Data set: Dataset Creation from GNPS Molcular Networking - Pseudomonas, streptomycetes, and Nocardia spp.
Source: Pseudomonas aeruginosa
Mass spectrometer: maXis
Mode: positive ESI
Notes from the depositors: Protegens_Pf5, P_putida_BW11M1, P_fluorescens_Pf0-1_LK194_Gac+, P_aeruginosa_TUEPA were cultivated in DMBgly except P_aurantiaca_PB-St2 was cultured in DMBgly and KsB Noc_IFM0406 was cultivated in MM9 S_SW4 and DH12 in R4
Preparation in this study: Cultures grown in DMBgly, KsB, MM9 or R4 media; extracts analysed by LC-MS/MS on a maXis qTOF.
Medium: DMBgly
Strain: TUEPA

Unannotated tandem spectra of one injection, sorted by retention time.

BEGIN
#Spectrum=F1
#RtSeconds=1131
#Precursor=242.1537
M/Z | intensity
242.1543 | 999
198.0916 | 16
186.0904 | 78
185.0834 | 259
184.0760 | 244
173.0825 | 12
172.0760 | 39
160.0737 | 10
159.0680 | 59
END

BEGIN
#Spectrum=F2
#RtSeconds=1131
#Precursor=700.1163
M/Z | intensity
530.0858 | 68
529.0826 | 212
524.0836 | 79
523.0884 | 163
522.0853 | 503
351.0498 | 93
173.0461 | 84
172.0429 | 999
146.0274 | 55
128.0531 | 104
END

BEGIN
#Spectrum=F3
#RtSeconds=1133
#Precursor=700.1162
M/Z | intensity
530.0855 | 69
529.0828 | 209
524.0839 | 82
523.0891 | 162
522.0857 | 510
351.0500 | 88
173.0460 | 86
172.0429 | 999
146.0273 | 55
128.0532 | 97
END

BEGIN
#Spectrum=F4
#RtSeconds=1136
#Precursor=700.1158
M/Z | intensity
530.0850 | 60
529.0830 | 207
524.0836 | 70
523.0889 | 146
522.0854 | 469
351.0499 | 98
173.0460 | 79
172.0429 | 999
146.0271 | 57
128.0531 | 101
END

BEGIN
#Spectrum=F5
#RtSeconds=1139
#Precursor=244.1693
M/Z | intensity
244.1699 | 999
242.1543 | 310
186.0898 | 38
185.0834 | 105
184.0761 | 108
172.0762 | 29
159.0681 | 65
END

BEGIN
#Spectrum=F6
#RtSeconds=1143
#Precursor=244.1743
M/Z | intensity
242.1544 | 141
186.0912 | 64
185.0835 | 42
184.0759 | 45
173.0824 | 114
172.0759 | 356
160.0730 | 144
159.0679 | 999
END

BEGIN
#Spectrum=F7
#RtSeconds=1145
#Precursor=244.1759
M/Z | intensity
242.1544 | 77
186.0913 | 55
173.0824 | 112
172.0757 | 354
160.0731 | 143
159.0679 | 999
END

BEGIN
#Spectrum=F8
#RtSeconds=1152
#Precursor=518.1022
M/Z | intensity
518.1033 | 999
361.0655 | 14
327.0793 | 11
309.0691 | 11
307.0533 | 10
268.0783 | 13
217.0434 | 42
206.0269 | 35
190.0323 | 29
178.0325 | 25
END

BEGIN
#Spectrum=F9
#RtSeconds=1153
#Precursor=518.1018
M/Z | intensity
518.1031 | 999
327.0811 | 10
309.0677 | 7
307.0536 | 8
268.0800 | 15
219.9879 | 11
217.0432 | 46
206.0280 | 29
190.0322 | 19
178.0322 | 23
END

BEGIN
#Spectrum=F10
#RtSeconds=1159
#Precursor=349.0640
M/Z | intensity
349.0645 | 999
257.0201 | 174
232.0125 | 109
230.0272 | 220
190.0327 | 236
178.0325 | 349
172.0430 | 572
146.0276 | 115
120.0451 | 139
94.0650 | 141
END

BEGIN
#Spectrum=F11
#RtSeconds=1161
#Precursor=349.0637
M/Z | intensity
349.0646 | 999
307.0526 | 84
230.0271 | 245
191.0383 | 95
190.0320 | 335
188.0711 | 127
178.0330 | 428
172.0430 | 498
146.0279 | 78
94.0651 | 108
END

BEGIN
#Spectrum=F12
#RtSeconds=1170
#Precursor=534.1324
M/Z | intensity
326.0683 | 68
325.0647 | 320
321.0696 | 53
308.0572 | 200
307.0540 | 999
260.0377 | 68
250.0539 | 235
232.0430 | 106
205.0510 | 110
204.0481 | 866
END

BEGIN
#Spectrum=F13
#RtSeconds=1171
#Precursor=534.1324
M/Z | intensity
326.0682 | 71
325.0646 | 318
309.0515 | 45
308.0572 | 208
307.0540 | 999
260.0380 | 77
250.0537 | 224
232.0430 | 109
205.0514 | 110
204.0480 | 865
END

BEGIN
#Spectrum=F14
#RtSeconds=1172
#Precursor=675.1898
M/Z | intensity
539.1476 | 161
538.1431 | 409
378.0990 | 169
377.0956 | 753
359.0854 | 219
351.0801 | 138
350.0673 | 137
349.0644 | 569
231.0673 | 134
230.0636 | 999
END

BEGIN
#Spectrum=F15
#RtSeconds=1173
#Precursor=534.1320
M/Z | intensity
326.0684 | 70
325.0647 | 316
309.0514 | 51
308.0573 | 201
307.0540 | 999
260.0381 | 70
250.0537 | 239
232.0430 | 111
205.0511 | 119
204.0481 | 883
END

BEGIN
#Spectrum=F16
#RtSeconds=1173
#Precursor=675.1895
M/Z | intensity
539.1465 | 203
538.1442 | 583
378.0995 | 201
377.0960 | 807
359.0860 | 251
351.0802 | 164
350.0681 | 138
349.0643 | 627
325.0650 | 135
230.0638 | 999
END

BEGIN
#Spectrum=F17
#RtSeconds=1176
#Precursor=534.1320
M/Z | intensity
326.0681 | 71
325.0644 | 318
309.0518 | 51
308.0570 | 193
307.0538 | 999
260.0379 | 73
250.0536 | 228
232.0429 | 112
205.0513 | 114
204.0480 | 885
END

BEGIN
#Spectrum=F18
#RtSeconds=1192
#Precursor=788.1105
M/Z | intensity
466.0532 | 161
465.0583 | 290
464.0555 | 999
463.0480 | 238
326.0675 | 41
325.0645 | 200
307.0539 | 80
END

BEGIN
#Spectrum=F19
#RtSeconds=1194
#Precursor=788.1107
M/Z | intensity
466.0535 | 155
465.0585 | 299
464.0558 | 999
463.0484 | 229
326.0677 | 46
325.0647 | 208
307.0543 | 85
END

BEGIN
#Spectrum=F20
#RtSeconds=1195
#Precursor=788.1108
M/Z | intensity
466.0531 | 155
465.0585 | 300
464.0558 | 999
463.0486 | 229
326.0675 | 48
325.0648 | 222
307.0544 | 80
END

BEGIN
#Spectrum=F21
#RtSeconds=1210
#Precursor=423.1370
M/Z | intensity
423.1381 | 83
394.1304 | 208
393.1272 | 999
319.0905 | 148
317.0746 | 133
303.0590 | 68
289.0096 | 124
220.0431 | 658
216.1024 | 122
208.0430 | 562
END

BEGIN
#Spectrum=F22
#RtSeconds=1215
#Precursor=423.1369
M/Z | intensity
423.1378 | 161
394.1300 | 166
393.1272 | 799
319.0900 | 131
289.0096 | 178
220.0430 | 594
216.1022 | 220
209.0463 | 123
208.0429 | 999
137.0057 | 114
END

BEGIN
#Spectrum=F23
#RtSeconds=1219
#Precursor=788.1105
M/Z | intensity
466.0533 | 161
465.0585 | 280
464.0556 | 999
463.0482 | 233
325.0645 | 200
307.0537 | 78
END

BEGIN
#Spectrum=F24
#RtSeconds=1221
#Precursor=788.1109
M/Z | intensity
466.0536 | 152
465.0587 | 287
464.0557 | 999
463.0483 | 239
325.0646 | 200
307.0540 | 81
END

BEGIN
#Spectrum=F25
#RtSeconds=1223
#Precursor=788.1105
M/Z | intensity
466.0533 | 156
465.0583 | 287
464.0557 | 999
463.0481 | 243
325.0644 | 217
307.0538 | 89
END

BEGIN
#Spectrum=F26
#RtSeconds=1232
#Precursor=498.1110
M/Z | intensity
498.1124 | 151
480.1014 | 211
463.0946 | 303
462.0918 | 999
343.0756 | 142
343.0547 | 134
324.1165 | 144
319.0905 | 273
206.0275 | 146
204.0481 | 533
END

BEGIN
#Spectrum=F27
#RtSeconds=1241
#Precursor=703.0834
M/Z | intensity
383.0376 | 71
382.0416 | 104
381.0393 | 302
365.0378 | 62
364.0440 | 200
363.0410 | 999
341.0593 | 64
323.0484 | 41
244.0037 | 44
END

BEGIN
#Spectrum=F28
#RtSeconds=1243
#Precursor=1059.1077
M/Z | intensity
722.0609 | 58
721.0602 | 182
720.0615 | 419
719.0585 | 999
701.0476 | 61
398.0202 | 41
397.0172 | 230
379.0066 | 171
END

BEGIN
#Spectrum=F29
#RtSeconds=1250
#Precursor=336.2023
M/Z | intensity
233.1396 | 133
224.0383 | 146
222.0227 | 166
199.1519 | 113
190.0324 | 87
134.0273 | 999
120.0445 | 82
88.0395 | 155
88.0218 | 90
87.0266 | 93
END

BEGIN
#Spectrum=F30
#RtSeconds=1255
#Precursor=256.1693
M/Z | intensity
256.1699 | 999
223.0425 | 30
222.0392 | 174
194.0436 | 23
186.0905 | 50
186.0552 | 56
185.0834 | 146
184.0759 | 146
175.0628 | 46
159.0682 | 20
END

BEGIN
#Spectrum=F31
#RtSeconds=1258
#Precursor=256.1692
M/Z | intensity
256.1699 | 999
222.0395 | 27
198.0921 | 12
186.0903 | 56
186.0554 | 17
185.0835 | 164
184.0759 | 143
175.0631 | 19
172.0761 | 22
159.0679 | 28
END

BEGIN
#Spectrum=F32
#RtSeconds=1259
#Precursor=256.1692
M/Z | intensity
256.1699 | 999
222.0394 | 11
198.0918 | 12
186.0905 | 51
186.0555 | 13
185.0835 | 171
184.0760 | 148
175.0631 | 15
172.0759 | 26
159.0682 | 30
END

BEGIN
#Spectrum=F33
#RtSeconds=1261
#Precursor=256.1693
M/Z | intensity
256.1699 | 999
222.0393 | 8
198.0918 | 11
186.0906 | 56
186.0552 | 16
185.0836 | 168
184.0759 | 146
175.0630 | 15
172.0761 | 24
159.0681 | 32
END

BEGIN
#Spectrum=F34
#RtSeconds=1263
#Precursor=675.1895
M/Z | intensity
538.1445 | 80
378.0989 | 86
377.0960 | 379
359.0850 | 138
351.0797 | 115
350.0682 | 83
349.0643 | 324
325.0648 | 81
231.0668 | 145
230.0637 | 999
END

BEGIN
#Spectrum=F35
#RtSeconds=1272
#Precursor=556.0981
M/Z | intensity
556.1005 | 134
352.0713 | 56
351.0753 | 246
350.0716 | 999
349.0644 | 801
208.0429 | 183
END

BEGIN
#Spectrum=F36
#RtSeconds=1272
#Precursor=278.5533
M/Z | intensity
231.0348 | 121
208.0416 | 273
207.0349 | 999
206.0273 | 324
198.0555 | 166
179.0390 | 154
178.0323 | 579
154.0324 | 140
137.0057 | 261
120.0447 | 189
END

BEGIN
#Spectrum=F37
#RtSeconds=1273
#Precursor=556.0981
M/Z | intensity
556.1000 | 132
352.0712 | 55
351.0753 | 245
350.0716 | 999
349.0643 | 797
208.0429 | 186
END

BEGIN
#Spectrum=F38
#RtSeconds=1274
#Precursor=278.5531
M/Z | intensity
231.0349 | 133
208.0419 | 251
207.0351 | 999
206.0273 | 366
198.0550 | 161
179.0390 | 128
178.0322 | 579
154.0323 | 146
137.0057 | 243
120.0446 | 150
END

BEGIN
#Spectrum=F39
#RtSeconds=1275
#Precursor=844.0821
M/Z | intensity
844.0847 | 57
466.0524 | 144
465.0558 | 283
464.0546 | 964
463.0480 | 999
381.0368 | 42
END

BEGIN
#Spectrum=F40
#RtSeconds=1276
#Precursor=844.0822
M/Z | intensity
844.0854 | 55
466.0523 | 149
465.0560 | 297
464.0547 | 962
463.0480 | 999
381.0366 | 41
END

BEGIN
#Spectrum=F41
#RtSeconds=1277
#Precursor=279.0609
M/Z | intensity
231.0347 | 249
230.0276 | 253
208.0406 | 193
207.0352 | 760
206.0273 | 599
198.0551 | 465
179.0380 | 197
178.0325 | 999
137.0054 | 470
120.0442 | 512
END

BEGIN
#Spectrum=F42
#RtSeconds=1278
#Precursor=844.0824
M/Z | intensity
844.0856 | 53
466.0524 | 149
465.0556 | 293
464.0546 | 962
463.0480 | 999
381.0366 | 41
END

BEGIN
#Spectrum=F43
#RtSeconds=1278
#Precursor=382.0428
M/Z | intensity
367.0363 | 202
349.0264 | 146
334.1337 | 217
307.0541 | 225
248.0381 | 204
243.1574 | 312
242.1542 | 999
234.0044 | 187
220.0428 | 927
218.0637 | 465
END

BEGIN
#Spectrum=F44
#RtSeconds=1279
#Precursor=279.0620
M/Z | intensity
231.0352 | 217
230.0272 | 213
208.0406 | 185
207.0351 | 769
206.0270 | 580
198.0552 | 488
179.0373 | 242
178.0324 | 999
137.0057 | 370
120.0444 | 356
END

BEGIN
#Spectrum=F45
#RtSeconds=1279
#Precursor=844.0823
M/Z | intensity
844.0845 | 45
466.0521 | 150
465.0555 | 291
464.0545 | 975
463.0480 | 999
END

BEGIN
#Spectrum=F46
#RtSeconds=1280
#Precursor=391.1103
M/Z | intensity
367.0362 | 356
363.0804 | 999
349.0253 | 285
319.0902 | 224
317.0747 | 217
303.0589 | 95
220.0428 | 487
218.0633 | 91
206.0272 | 266
198.0371 | 83
END

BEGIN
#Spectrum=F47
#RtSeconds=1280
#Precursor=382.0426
M/Z | intensity
367.0367 | 221
351.0809 | 175
307.0538 | 185
248.0376 | 378
243.1577 | 305
242.1547 | 999
220.0428 | 445
218.0636 | 474
190.0865 | 149
190.0328 | 126
END

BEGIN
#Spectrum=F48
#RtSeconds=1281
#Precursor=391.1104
M/Z | intensity
367.0365 | 515
363.0800 | 999
349.0260 | 363
334.1337 | 112
319.0901 | 247
317.0758 | 175
303.0600 | 95
220.0431 | 460
218.0640 | 145
206.0275 | 277
END

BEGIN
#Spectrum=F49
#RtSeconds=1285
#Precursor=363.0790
M/Z | intensity
363.0809 | 732
352.1436 | 223
349.0651 | 194
349.0259 | 447
335.1363 | 186
334.1334 | 999
316.1225 | 445
298.1119 | 270
244.0438 | 290
178.0329 | 204
END

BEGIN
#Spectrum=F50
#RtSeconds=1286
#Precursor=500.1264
M/Z | intensity
365.0803 | 62
364.0832 | 258
363.0800 | 999
327.0800 | 179
309.0694 | 262
293.0923 | 57
244.0430 | 115
191.0356 | 94
190.0322 | 782
174.0552 | 68
END

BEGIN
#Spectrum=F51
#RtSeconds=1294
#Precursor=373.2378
M/Z | intensity
373.2385 | 260
358.1548 | 93
323.0489 | 171
316.1082 | 77
289.0979 | 79
239.1184 | 91
222.0226 | 74
206.0537 | 88
205.0507 | 999
204.0428 | 288
END

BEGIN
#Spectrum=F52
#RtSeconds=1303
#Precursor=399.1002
M/Z | intensity
262.0536 | 116
231.0304 | 119
230.0271 | 999
221.0459 | 65
220.0430 | 501
218.0270 | 54
190.0324 | 95
END

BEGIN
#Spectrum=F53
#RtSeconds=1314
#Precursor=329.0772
M/Z | intensity
311.0670 | 49
310.0722 | 171
309.0690 | 717
281.0742 | 73
192.0279 | 240
191.0352 | 598
190.1905 | 70
190.0329 | 999
120.0441 | 98
70.9947 | 152
END

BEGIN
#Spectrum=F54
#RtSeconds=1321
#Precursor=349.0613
M/Z | intensity
349.0644 | 826
339.0478 | 51
333.0566 | 52
332.0573 | 222
331.0539 | 999
304.0627 | 66
303.0589 | 257
190.0318 | 54
END

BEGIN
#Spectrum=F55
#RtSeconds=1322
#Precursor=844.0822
M/Z | intensity
498.1125 | 62
466.0526 | 144
465.0559 | 303
464.0549 | 983
463.0480 | 999
381.0368 | 48
END

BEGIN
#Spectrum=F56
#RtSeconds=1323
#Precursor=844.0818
M/Z | intensity
466.0523 | 144
465.0562 | 292
464.0547 | 999
463.0480 | 986
381.0367 | 48
END

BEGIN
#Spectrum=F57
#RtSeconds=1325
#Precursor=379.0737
M/Z | intensity
349.0621 | 121
348.0560 | 335
321.0655 | 155
320.0619 | 999
289.0090 | 96
288.0374 | 98
230.0266 | 114
229.0192 | 110
218.1177 | 175
218.0636 | 192
END

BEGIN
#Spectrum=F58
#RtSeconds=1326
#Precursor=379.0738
M/Z | intensity
348.0563 | 294
321.0654 | 229
320.0616 | 999
289.0093 | 156
287.0814 | 95
230.0274 | 161
229.0188 | 115
218.1183 | 205
218.0633 | 246
201.1600 | 102
END

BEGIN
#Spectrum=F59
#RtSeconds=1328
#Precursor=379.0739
M/Z | intensity
349.0637 | 108
348.0572 | 235
337.0498 | 116
321.0655 | 165
320.0614 | 999
289.0089 | 203
287.0823 | 116
218.1175 | 342
218.0631 | 289
201.1600 | 106
END

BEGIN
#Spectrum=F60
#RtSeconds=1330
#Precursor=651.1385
M/Z | intensity
411.0807 | 149
381.0721 | 313
380.0603 | 250
379.0575 | 999
350.0671 | 191
349.0643 | 228
325.0651 | 158
309.0689 | 248
307.0539 | 251
146.0274 | 487
END
